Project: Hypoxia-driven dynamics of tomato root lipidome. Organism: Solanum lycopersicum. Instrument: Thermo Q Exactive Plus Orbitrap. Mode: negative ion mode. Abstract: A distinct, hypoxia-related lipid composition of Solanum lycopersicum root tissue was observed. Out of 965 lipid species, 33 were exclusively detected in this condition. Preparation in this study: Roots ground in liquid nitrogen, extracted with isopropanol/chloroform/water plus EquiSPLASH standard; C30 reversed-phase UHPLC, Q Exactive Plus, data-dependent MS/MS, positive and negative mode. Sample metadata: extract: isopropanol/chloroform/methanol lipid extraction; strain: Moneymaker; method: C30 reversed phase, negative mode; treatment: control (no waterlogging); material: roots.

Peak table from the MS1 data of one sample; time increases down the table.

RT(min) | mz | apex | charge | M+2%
15.19 | 643.1788 | 1.6e5 | 1 | 22
15.19 | 259.9006 | 1.3e5 | - | -
15.19 | 726.4985 | 1.1e5 | 1 | -
15.19 | 127.0388 | 1.1e5 | - | -
15.19 | 146.9266 | 1.1e5 | - | -
15.19 | 336.8557 | 1.1e5 | - | -
15.19 | 158.9675 | 8.9e4 | - | -
15.19 | 680.5087 | 8.8e4 | - | -
15.19 | 115.8785 | 8.0e4 | - | -
15.19 | 333.8560 | 7.5e4 | - | -
15.24 | 134.8934 | 5.3e5 | - | -
15.27 | 136.8904 | 1.6e5 | - | -
15.27 | 612.5210 | 1.0e5 | 1 | -
15.30 | 599.4253 | 1.4e5 | 1 | -
15.32 | 134.8937 | 4.4e5 | - | -
15.32 | 812.5813 | 1.1e5 | 1 | -
15.32 | 877.4531 | 1.1e5 | 1 | 26
15.35 | 773.5339 | 1.7e5 | 1 | 17
15.35 | 112.9977 | 9.2e4 | - | -
15.35 | 828.4493 | 8.7e4 | 1 | 22
15.40 | 702.5084 | 3.7e5 | 1 | 15
15.40 | 778.5602 | 1.7e5 | 1 | -
15.40 | 951.5127 | 1.3e5 | 1 | 56
15.40 | 770.5343 | 8.3e4 | 1 | -
15.43 | 954.6592 | 3.2e5 | 1 | 24
15.43 | 567.3821 | 3.2e5 | 1 | 32
15.43 | 766.5394 | 1.4e5 | 1 | -
15.43 | 157.8999 | 8.8e4 | - | -
15.43 | 135.8935 | 8.1e4 | - | -
15.46 | 582.5102 | 1.5e5 | 1 | -
15.46 | 937.6109 | 1.2e5 | 1 | -
15.46 | 199.8504 | 9.8e4 | - | -
15.46 | 696.4882 | 8.9e4 | 1 | -
15.46 | 336.8556 | 8.4e4 | - | -
15.49 | 761.5341 | 3.2e5 | 1 | -
15.49 | 303.8985 | 9.1e4 | - | -
15.51 | 754.5395 | 7.0e5 | 1 | 12
15.51 | 927.6567 | 1.4e5 | 1 | 19
15.51 | 112.9461 | 1.3e5 | - | -
15.51 | 913.5349 | 1.2e5 | 1 | -
15.54 | 411.3845 | 5.4e5 | 1 | 5
15.54 | 653.4726 | 1.0e5 | 1 | -
15.57 | 867.5453 | 1.7e5 | 1 | -
15.57 | 523.3558 | 1.3e5 | 1 | 29
15.59 | 146.9221 | 2.0e5 | - | -
15.59 | 131.0602 | 1.5e5 | - | -
15.62 | 842.5919 | 2.6e5 | 1 | 16
15.65 | 601.3434 | 4.4e5 | 1 | 60
15.65 | 113.0230 | 2.5e5 | - | -
15.67 | 787.5503 | 1.3e5 | 1 | -
15.67 | 545.3782 | 9.1e4 | 1 | -
15.67 | 863.5655 | 8.4e4 | 1 | -
15.70 | 963.6261 | 4.8e5 | 1 | 22
15.70 | 843.6509 | 9.8e4 | 1 | -
15.73 | 499.3731 | 4.0e5 | 1 | -
15.73 | 825.5739 | 3.2e5 | 1 | 15
15.76 | 112.9448 | 1.8e5 | - | -
15.76 | 112.9976 | 9.5e4 | - | -
15.76 | 115.8786 | 8.2e4 | - | -
15.78 | 112.9803 | 2.2e5 | - | -
15.81 | 213.9102 | 1.6e5 | - | -
15.81 | 218.8774 | 1.5e5 | - | -
15.81 | 173.9253 | 1.4e5 | - | -
15.81 | 160.8916 | 1.3e5 | - | -
15.81 | 206.9721 | 1.2e5 | - | -
15.81 | 158.9673 | 9.8e4 | - | -
15.81 | 261.9142 | 8.8e4 | - | -
15.81 | 228.9054 | 8.3e4 | - | -
15.84 | 100.9245 | 4.5e5 | 1 | -
15.84 | 341.8574 | 1.3e5 | - | -
15.84 | 184.8890 | 1.0e5 | - | -
15.84 | 115.9606 | 8.6e4 | - | -
15.84 | 159.0407 | 8.1e4 | - | -
15.86 | 112.9457 | 2.0e5 | - | -
15.86 | 627.4565 | 1.7e5 | 1 | -
15.86 | 117.9236 | 1.4e5 | - | -
15.86 | 193.0344 | 8.0e4 | - | -
15.89 | 138.0185 | 2.6e5 | - | -
15.89 | 129.0544 | 1.9e5 | - | -
15.89 | 643.1786 | 1.8e5 | - | -
15.89 | 159.8929 | 1.4e5 | - | -
15.89 | 115.8789 | 1.0e5 | - | -
15.89 | 158.9089 | 8.7e4 | - | -
15.89 | 158.8921 | 8.0e4 | - | -
15.89 | 164.8945 | 7.6e4 | - | -
15.92 | 189.9204 | 5.9e5 | - | -
15.92 | 130.9277 | 2.6e5 | - | -
15.92 | 129.0180 | 2.2e5 | - | -
15.92 | 989.6421 | 1.9e5 | 1 | 18
15.92 | 101.9227 | 1.4e5 | - | -
15.92 | 101.9400 | 1.3e5 | - | -
15.92 | 176.9124 | 1.3e5 | - | -
15.92 | 659.4255 | 1.2e5 | 1 | -
15.92 | 115.9228 | 8.4e4 | - | -
15.94 | 101.9323 | 5.4e5 | - | -
15.94 | 187.8880 | 1.2e5 | - | -
15.94 | 407.1687 | 1.1e5 | - | -
15.97 | 133.9223 | 6.2e5 | - | -
15.97 | 114.9327 | 5.7e5 | - | -
15.97 | 142.9278 | 5.4e5 | - | -
15.97 | 145.9301 | 4.3e5 | - | -
15.97 | 222.8778 | 4.3e5 | - | -
15.97 | 220.8770 | 2.8e5 | - | -
15.97 | 113.0231 | 2.7e5 | - | -
15.97 | 226.9781 | 2.6e5 | - | -
15.97 | 199.8504 | 2.6e5 | - | -
15.97 | 190.8876 | 2.0e5 | - | -
15.97 | 162.8924 | 1.9e5 | - | -
15.97 | 134.9206 | 1.7e5 | - | -
15.97 | 690.5082 | 1.7e5 | 1 | -
15.97 | 201.8584 | 1.7e5 | - | -
15.97 | 102.9305 | 1.5e5 | - | -
15.97 | 256.9063 | 1.4e5 | - | -
15.97 | 115.9236 | 1.2e5 | - | -
15.97 | 812.5445 | 1.2e5 | 1 | -
15.97 | 112.9977 | 1.1e5 | - | -
15.97 | 116.9315 | 7.9e4 | - | -
16.00 | 160.9728 | 5.2e5 | - | -
16.00 | 117.9177 | 5.0e5 | - | -
16.00 | 749.5340 | 3.9e5 | 1 | 14
16.00 | 219.8782 | 2.7e5 | - | -
16.00 | 334.8546 | 1.5e5 | - | -
16.00 | 128.9273 | 1.5e5 | - | -
16.00 | 157.9000 | 1.1e5 | - | -
16.00 | 160.9344 | 8.7e4 | - | -
16.00 | 135.8936 | 7.4e4 | - | -
16.02 | 200.8582 | 6.4e5 | - | -
16.02 | 134.8934 | 6.0e5 | - | -
16.02 | 130.9277 | 3.1e5 | - | -
16.02 | 259.9007 | 2.5e5 | - | -
16.02 | 118.9351 | 1.6e5 | - | -
16.02 | 342.8550 | 1.6e5 | - | -
16.02 | 333.8560 | 1.3e5 | - | -
16.02 | 158.9821 | 9.7e4 | - | -
16.02 | 332.8552 | 8.9e4 | - | -
16.02 | 161.8930 | 8.0e4 | - | -
16.05 | 303.8985 | 2.7e5 | - | -
16.05 | 160.9783 | 2.1e5 | - | -
16.05 | 336.8557 | 2.0e5 | - | -
16.05 | 112.9805 | 1.9e5 | - | -
16.05 | 330.8570 | 1.4e5 | - | -
16.05 | 599.4254 | 1.3e5 | 1 | -
16.05 | 188.8870 | 1.3e5 | - | -
16.05 | 644.1808 | 1.1e5 | - | -
16.05 | 160.9900 | 9.7e4 | - | -
16.05 | 210.9159 | 9.5e4 | - | -
16.05 | 198.8637 | 9.0e4 | - | -
16.08 | 118.9228 | 5.2e5 | - | -
16.08 | 216.8791 | 2.6e5 | - | -
16.08 | 131.9144 | 2.5e5 | - | -
16.08 | 160.9173 | 2.0e5 | - | -
16.08 | 136.8904 | 1.9e5 | - | -
16.08 | 613.4412 | 1.2e5 | 1 | -
16.08 | 156.8938 | 1.0e5 | - | -
16.08 | 335.8561 | 1.0e5 | - | -
16.08 | 116.9232 | 8.0e4 | - | -
16.08 | 190.9204 | 7.8e4 | - | -
16.10 | 221.8784 | 1.7e5 | - | -
16.10 | 115.9155 | 1.0e5 | - | -
16.10 | 158.9806 | 8.9e4 | - | -
16.13 | 792.5765 | 3.9e5 | 1 | 12
16.13 | 112.9802 | 1.9e5 | - | -
16.16 | 754.5394 | 1.9e5 | 1 | -
16.16 | 625.4410 | 1.5e5 | 1 | -
16.16 | 597.1887 | 1.5e5 | - | -
16.16 | 807.5499 | 8.5e4 | 1 | -
16.18 | 629.4998 | 1.6e5 | 1 | -
16.18 | 756.5541 | 1.3e5 | 1 | -
16.18 | 951.6251 | 9.6e4 | 1 | 18
16.21 | 551.1986 | 7.8e4 | 1 | -
16.29 | 856.6075 | 3.3e5 | 1 | 15
16.32 | 871.6204 | 1.2e5 | 1 | -
16.32 | 870.6234 | 9.1e4 | - | -
16.32 | 584.5261 | 8.9e4 | 1 | -
16.32 | 821.4973 | 7.5e4 | 1 | -
16.35 | 521.4363 | 7.9e5 | 1 | 6
16.35 | 813.5738 | 5.5e5 | 1 | 15
16.35 | 989.6419 | 3.8e5 | 1 | 20
16.35 | 581.5265 | 1.3e5 | 1 | -
16.40 | 807.5146 | 1.1e5 | 1 | -
16.45 | 134.8933 | 4.3e5 | - | -
16.45 | 977.6415 | 1.2e5 | 1 | -
16.45 | 645.4310 | 1.1e5 | 1 | -
16.48 | 113.9249 | 6.8e5 | - | -
16.48 | 599.4254 | 5.4e5 | 1 | 7
16.48 | 593.4941 | 2.4e5 | 1 | -
16.48 | 134.9205 | 1.5e5 | - | -
16.51 | 248.9603 | 1.8e5 | - | -
16.51 | 839.5888 | 1.1e5 | 1 | -
16.51 | 565.4626 | 7.9e4 | 1 | -
16.53 | 705.5125 | 1.5e5 | 1 | -
16.53 | 117.9236 | 1.1e5 | - | -
16.53 | 661.5052 | 9.9e4 | 1 | -
16.53 | 294.9504 | 8.7e4 | - | -
16.53 | 144.9159 | 7.5e4 | - | -
16.56 | 133.9224 | 6.9e5 | - | -
16.56 | 342.8550 | 3.2e5 | - | -
16.56 | 643.1787 | 2.9e5 | - | -
16.56 | 341.8574 | 2.4e5 | - | -
16.56 | 115.9148 | 1.3e5 | - | -
16.56 | 158.9674 | 1.3e5 | - | -
16.56 | 127.0388 | 1.1e5 | - | -
16.56 | 332.8267 | 1.0e5 | - | -
16.59 | 113.9249 | 8.2e5 | - | -
16.59 | 259.9006 | 3.8e5 | - | -
16.59 | 201.8584 | 1.9e5 | - | -
16.59 | 112.9448 | 1.6e5 | - | -
16.59 | 115.9234 | 1.3e5 | - | -
16.59 | 198.8637 | 1.1e5 | - | -
16.59 | 115.8785 | 1.1e5 | - | -
16.59 | 340.8597 | 8.6e4 | - | -
16.59 | 144.9280 | 7.7e4 | - | -
16.59 | 381.0851 | 7.5e4 | - | -
16.62 | 100.9245 | 4.6e5 | - | -
16.62 | 130.9277 | 3.3e5 | - | -
16.62 | 261.9142 | 1.3e5 | - | -
16.62 | 260.8990 | 1.2e5 | - | -
16.62 | 343.8525 | 8.5e4 | - | -
16.62 | 679.4970 | 7.8e4 | 1 | -
16.62 | 779.6041 | 7.7e4 | 1 | -
16.64 | 138.0184 | 2.4e5 | - | -
16.64 | 256.9063 | 1.9e5 | - | -
16.64 | 159.0384 | 9.7e4 | - | -
16.67 | 112.9809 | 2.0e5 | - | -
16.67 | 844.6077 | 1.8e5 | 1 | -
16.67 | 814.6063 | 1.2e5 | 1 | -
16.67 | 158.9682 | 1.2e5 | - | -
16.67 | 101.9400 | 1.2e5 | - | -
16.67 | 274.8958 | 7.6e4 | - | -
16.70 | 749.5340 | 3.5e5 | 1 | -
16.70 | 226.9781 | 2.5e5 | - | -
16.70 | 115.9150 | 1.1e5 | - | -
16.70 | 115.9607 | 9.9e4 | - | -
16.70 | 112.9975 | 7.8e4 | - | -
16.72 | 407.1685 | 9.1e4 | - | -
16.75 | 112.9459 | 1.6e5 | - | -
16.75 | 119.9230 | 8.1e4 | - | -
16.83 | 956.6751 | 6.9e5 | 1 | 23
16.83 | 738.5075 | 1.6e5 | 1 | -
16.91 | 768.5551 | 5.8e5 | 1 | 13
16.91 | 930.6594 | 2.9e5 | 1 | 25
16.91 | 521.3404 | 1.3e5 | 1 | 32
16.94 | 112.9804 | 2.0e5 | - | -
16.99 | 784.5401 | 1.2e5 | - | -
16.99 | 783.5354 | 1.2e5 | - | -
16.99 | 127.0388 | 1.1e5 | - | -
16.99 | 160.9345 | 1.1e5 | - | -
17.02 | 730.5396 | 7.3e5 | 1 | 12
17.02 | 513.3884 | 3.5e5 | 1 | -
17.02 | 182.9878 | 1.6e5 | - | -
17.02 | 158.9812 | 1.1e5 | - | -
17.02 | 559.3939 | 7.9e4 | - | -
17.04 | 114.9327 | 6.0e5 | - | -
17.04 | 131.9144 | 2.7e5 | - | -
17.04 | 112.9807 | 2.0e5 | - | -
17.04 | 703.4513 | 1.7e5 | 1 | -
17.07 | 189.9204 | 6.0e5 | - | -
17.07 | 987.6267 | 2.1e5 | 1 | 25
17.07 | 115.9150 | 1.1e5 | - | -
17.07 | 749.4572 | 8.3e4 | 1 | -
17.10 | 844.6074 | 3.4e5 | 1 | -
17.10 | 670.5631 | 8.2e4 | 1 | -
17.12 | 130.9277 | 2.9e5 | - | -
17.12 | 738.5506 | 1.0e5 | 1 | -
17.15 | 641.4942 | 2.5e5 | 1 | 14
17.15 | 551.1988 | 8.2e4 | - | -
17.15 | 206.8827 | 7.4e4 | - | -
17.18 | 158.9818 | 9.1e4 | - | -
17.21 | 832.6078 | 5.1e5 | 1 | 18
17.21 | 856.6073 | 2.2e5 | 1 | -
17.21 | 756.5551 | 2.1e5 | 1 | -
17.23 | 613.4409 | 1.7e5 | 1 | -
17.23 | 597.1888 | 1.6e5 | - | -
17.23 | 794.5710 | 1.2e5 | 1 | -
17.23 | 257.9084 | 9.5e4 | - | -
17.26 | 801.5739 | 1.8e5 | 1 | -
17.28 | 100.9245 | 4.2e5 | - | -
17.28 | 899.6622 | 9.0e4 | 1 | -
17.31 | 304.8987 | 8.0e4 | - | -
17.31 | 593.4946 | 7.7e4 | - | -
17.34 | 113.9249 | 8.2e5 | - | -
17.34 | 112.9801 | 2.0e5 | - | -
17.34 | 115.9153 | 1.2e5 | - | -
17.34 | 200.8507 | 8.0e4 | - | -
17.37 | 814.5608 | 1.7e5 | 1 | 19
17.42 | 134.8934 | 7.6e5 | - | -
17.42 | 133.9223 | 6.7e5 | - | -
17.42 | 112.9977 | 9.6e4 | - | -
17.45 | 115.9594 | 1.2e5 | - | -
17.47 | 789.4885 | 2.8e5 | 1 | 21
17.47 | 131.9144 | 2.6e5 | - | -
17.47 | 625.4992 | 1.7e5 | 1 | -
17.47 | 827.5899 | 1.3e5 | - | -
17.50 | 114.9327 | 6.3e5 | - | -
17.50 | 199.8504 | 2.8e5 | - | -
17.50 | 844.6073 | 1.5e5 | 1 | -
17.53 | 303.8985 | 2.6e5 | - | -
17.53 | 115.8781 | 1.1e5 | - | -
17.53 | 158.9082 | 9.7e4 | - | -
17.53 | 134.9264 | 8.8e4 | - | -
17.55 | 130.9277 | 3.3e5 | - | -
17.58 | 158.9813 | 1.2e5 | - | -
17.58 | 159.0388 | 1.1e5 | - | -
17.61 | 899.6615 | 1.0e5 | - | -
17.61 | 583.1366 | 7.8e4 | - | -
17.66 | 756.5552 | 3.8e5 | 1 | 9
17.66 | 112.9457 | 1.8e5 | - | -
17.66 | 471.3843 | 1.7e5 | - | -
17.66 | 798.5652 | 1.1e5 | 1 | -
17.66 | 127.0388 | 9.3e4 | - | -
17.66 | 856.5980 | 9.0e4 | 1 | -
17.69 | 112.9808 | 1.6e5 | - | -
17.69 | 158.0812 | 8.7e4 | - | -
17.71 | 613.4412 | 1.8e5 | 1 | -
17.74 | 112.9804 | 1.9e5 | - | -
17.74 | 144.0655 | 1.6e5 | - | -
17.74 | 160.8916 | 1.4e5 | - | -
17.74 | 158.9676 | 1.2e5 | - | -
17.74 | 158.8921 | 7.9e4 | - | -
17.79 | 145.9301 | 5.6e5 | - | -
17.79 | 112.9977 | 1.2e5 | - | -
17.82 | 744.5554 | 9.8e4 | 1 | -
17.87 | 100.9245 | 5.2e5 | - | -
17.87 | 827.5898 | 2.0e5 | 1 | -
17.87 | 158.9825 | 1.1e5 | - | -
17.93 | 115.9151 | 1.2e5 | - | -
17.93 | 112.9976 | 9.3e4 | - | -
17.93 | 130.0497 | 7.6e4 | - | -
17.95 | 832.6077 | 3.7e5 | 1 | 13
18.01 | 133.9223 | 7.0e5 | - | -
18.01 | 138.0185 | 2.7e5 | 1 | -
18.01 | 112.9808 | 1.9e5 | - | -
18.01 | 112.9447 | 1.7e5 | - | -
18.01 | 171.1018 | 1.1e5 | - | -
18.01 | 991.6576 | 8.7e4 | 1 | -
18.03 | 756.5548 | 2.2e5 | 1 | -
18.03 | 654.5673 | 1.7e5 | 1 | -
18.03 | 722.5550 | 1.3e5 | - | -
18.03 | 158.9809 | 1.3e5 | - | -
18.03 | 815.5898 | 9.9e4 | 1 | -
18.06 | 116.9237 | 1.1e5 | - | -
18.09 | 145.0495 | 5.7e5 | - | -
18.09 | 158.9675 | 1.4e5 | - | -
18.09 | 115.9151 | 1.3e5 | - | -
18.11 | 293.1760 | 5.0e5 | 1 | -
18.11 | 342.8549 | 2.2e5 | - | -
18.11 | 134.9206 | 2.1e5 | - | -
18.11 | 158.9818 | 1.4e5 | - | -
18.11 | 181.0862 | 1.1e5 | - | -
18.11 | 343.8528 | 9.3e4 | - | -
18.11 | 144.9281 | 7.8e4 | - | -
18.14 | 248.9603 | 2.4e5 | - | -
18.14 | 341.8574 | 2.2e5 | - | -
18.14 | 928.6348 | 2.2e5 | - | -
18.14 | 256.9063 | 1.8e5 | - | -
18.14 | 115.8785 | 1.2e5 | - | -
18.14 | 793.5194 | 1.1e5 | - | -
18.14 | 115.9159 | 9.8e4 | - | -
18.14 | 116.8858 | 7.8e4 | - | -
18.14 | 168.8353 | 7.7e4 | - | -
18.14 | 815.6460 | 7.6e4 | - | -
18.17 | 136.8904 | 5.5e5 | - | -
18.17 | 974.6242 | 5.3e5 | 1 | 28
18.17 | 130.9277 | 3.0e5 | - | -
18.17 | 681.5121 | 2.5e5 | 1 | -
18.17 | 637.5050 | 1.4e5 | 1 | -
18.17 | 198.8638 | 1.3e5 | - | -
18.17 | 170.8323 | 1.1e5 | - | -
18.17 | 132.8990 | 1.0e5 | - | -
18.17 | 274.8959 | 8.4e4 | - | -
18.17 | 294.9503 | 8.2e4 | - | -
18.17 | 737.4261 | 8.2e4 | - | -
18.17 | 280.8983 | 8.0e4 | - | -
18.17 | 104.2833 | 8.0e4 | - | -
18.17 | 183.8971 | 7.4e4 | - | -
18.19 | 114.9327 | 6.3e5 | - | -
18.19 | 135.8936 | 2.1e5 | - | -
18.19 | 104.1723 | 1.2e5 | - | -
18.19 | 736.4226 | 1.0e5 | - | -
18.19 | 112.9975 | 8.5e4 | - | -
18.22 | 809.5299 | 2.1e5 | 1 | 25
18.22 | 384.2628 | 1.6e5 | - | -
18.22 | 159.0399 | 1.2e5 | - | -
18.22 | 929.6385 | 1.0e5 | 1 | -
18.22 | 295.2279 | 7.7e4 | - | -
18.25 | 133.9224 | 7.1e5 | - | -
18.25 | 783.5146 | 3.7e5 | 1 | -
18.25 | 829.5203 | 2.4e5 | 1 | -
18.25 | 855.5359 | 1.5e5 | 1 | -
18.25 | 115.9594 | 1.2e5 | - | -
18.25 | 814.6398 | 1.1e5 | - | -
18.30 | 840.5749 | 1.3e5 | 1 | -
18.33 | 714.5078 | 3.4e5 | 1 | 10
18.33 | 798.5558 | 1.1e5 | 1 | -
18.35 | 212.8491 | 1.1e5 | - | -
18.35 | 752.5666 | 1.1e5 | - | -
18.38 | 112.9801 | 2.0e5 | - | -
18.38 | 340.8597 | 8.4e4 | - | -
18.41 | 176.9124 | 6.7e5 | - | -
18.41 | 100.9245 | 4.8e5 | - | -
